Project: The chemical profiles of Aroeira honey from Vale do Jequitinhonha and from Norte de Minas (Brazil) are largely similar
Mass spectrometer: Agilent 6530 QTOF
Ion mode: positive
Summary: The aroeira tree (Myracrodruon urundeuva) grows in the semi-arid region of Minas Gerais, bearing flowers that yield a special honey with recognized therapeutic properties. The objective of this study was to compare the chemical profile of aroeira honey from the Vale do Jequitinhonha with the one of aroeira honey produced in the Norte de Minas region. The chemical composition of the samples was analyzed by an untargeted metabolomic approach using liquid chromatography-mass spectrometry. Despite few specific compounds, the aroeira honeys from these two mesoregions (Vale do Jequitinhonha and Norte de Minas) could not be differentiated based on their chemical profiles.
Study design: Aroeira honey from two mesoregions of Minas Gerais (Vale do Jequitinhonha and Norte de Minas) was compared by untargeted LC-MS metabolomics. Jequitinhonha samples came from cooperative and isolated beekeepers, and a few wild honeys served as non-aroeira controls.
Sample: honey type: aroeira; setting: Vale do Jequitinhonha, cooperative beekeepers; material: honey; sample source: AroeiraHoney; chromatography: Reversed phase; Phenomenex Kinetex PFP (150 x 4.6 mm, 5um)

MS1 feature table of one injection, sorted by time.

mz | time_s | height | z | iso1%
114.997 | 170 | 1.6e3 | - | -
353.597 | 170 | 1.5e3 | - | -
374.168 | 170 | 1.5e3 | - | -
188.972 | 170 | 1.4e3 | - | -
336.100 | 170 | 1.2e3 | - | -
276.142 | 170 | 1.2e3 | - | -
301.010 | 170 | 1.1e3 | - | -
110.048 | 171 | 4.1e3 | - | -
275.994 | 171 | 1.6e3 | - | -
295.061 | 171 | 1.5e3 | - | -
495.019 | 171 | 1.5e3 | - | -
245.111 | 171 | 1.1e3 | - | -
219.018 | 172 | 4.3e3 | - | -
247.041 | 172 | 3.7e3 | - | -
124.992 | 172 | 3.3e3 | - | -
390.137 | 172 | 1.9e3 | - | -
265.049 | 172 | 1.6e3 | - | -
184.061 | 172 | 1.2e3 | - | -
325.072 | 172 | 1.2e3 | - | -
175.042 | 172 | 1.1e3 | - | -
296.125 | 172 | 3.7e3 | - | -
541.174 | 172 | 3.1e3 | - | -
264.072 | 172 | 1.9e3 | - | -
171.022 | 172 | 1.6e3 | - | -
187.971 | 172 | 1.6e3 | - | -
301.053 | 172 | 1.3e3 | - | -
187.018 | 173 | 4.1e3 | - | -
451.031 | 173 | 3.2e3 | - | -
498.153 | 173 | 2.1e3 | - | -
282.074 | 173 | 1.2e3 | - | -
176.969 | 173 | 1.2e3 | - | -
279.039 | 173 | 3.2e3 | - | -
120.056 | 173 | 2.1e3 | - | -
335.133 | 173 | 1.3e3 | - | -
155.951 | 173 | 1.3e3 | - | -
279.070 | 173 | 1.1e3 | - | -
215.015 | 173 | 1.1e3 | - | -
111.009 | 173 | 1.1e3 | - | -
305.084 | 174 | 3.5e3 | - | -
597.110 | 174 | 2.9e3 | - | -
241.029 | 174 | 1.8e3 | - | -
159.023 | 174 | 1.7e3 | - | -
212.055 | 174 | 1.6e3 | - | -
211.018 | 174 | 1.4e3 | - | -
301.048 | 174 | 1.4e3 | - | -
337.022 | 174 | 1.3e3 | - | -
271.971 | 174 | 1.1e3 | - | -
131.019 | 174 | 1.8e3 | - | -
289.054 | 174 | 1.7e3 | - | -
143.082 | 174 | 1.4e3 | - | -
599.108 | 174 | 1.2e3 | - | -
248.114 | 174 | 1.2e3 | - | -
423.068 | 174 | 1.1e3 | - | -
272.965 | 175 | 2.9e3 | - | -
511.163 | 175 | 2.5e3 | 1 | 41
160.096 | 175 | 1.6e3 | - | -
453.028 | 175 | 1.6e3 | - | -
192.041 | 175 | 1.6e3 | - | -
140.023 | 175 | 1.5e3 | - | -
333.078 | 175 | 1.3e3 | - | -
207.028 | 175 | 1.2e3 | - | -
114.092 | 175 | 1.2e3 | - | -
437.056 | 175 | 3.2e3 | - | -
437.124 | 175 | 1.7e3 | - | -
417.047 | 175 | 1.6e3 | - | -
472.202 | 175 | 1.4e3 | - | -
231.018 | 175 | 1.4e3 | - | -
313.099 | 175 | 1.3e3 | - | -
188.968 | 175 | 1.2e3 | - | -
271.042 | 175 | 1.1e3 | - | -
160.099 | 175 | 1.1e3 | - | -
348.099 | 176 | 4.2e3 | - | -
198.111 | 176 | 2.5e3 | - | -
273.108 | 176 | 1.7e3 | - | -
303.119 | 176 | 1.3e3 | - | -
414.271 | 176 | 1.3e3 | - | -
244.118 | 176 | 4.0e3 | 1 | 23
110.012 | 176 | 1.6e3 | - | -
288.108 | 176 | 1.4e3 | - | -
212.925 | 176 | 1.2e3 | - | -
281.138 | 176 | 1.2e3 | - | -
259.082 | 177 | 2.0e3 | - | -
332.967 | 177 | 1.9e3 | - | -
140.986 | 177 | 2.5e3 | - | -
142.086 | 177 | 1.7e3 | - | -
252.955 | 177 | 1.7e3 | - | -
217.121 | 177 | 1.7e3 | - | -
289.050 | 177 | 1.7e3 | - | -
136.077 | 177 | 1.6e3 | - | -
290.092 | 177 | 1.6e3 | - | -
180.066 | 177 | 1.5e3 | - | -
497.057 | 178 | 2.7e3 | - | -
154.087 | 178 | 2.3e3 | - | -
200.092 | 178 | 1.7e3 | - | -
398.200 | 178 | 1.5e3 | - | -
274.132 | 178 | 1.3e3 | - | -
275.997 | 178 | 1.2e3 | - | -
112.956 | 178 | 1.2e3 | - | -
185.040 | 178 | 3.2e3 | - | -
240.941 | 178 | 1.9e3 | - | -
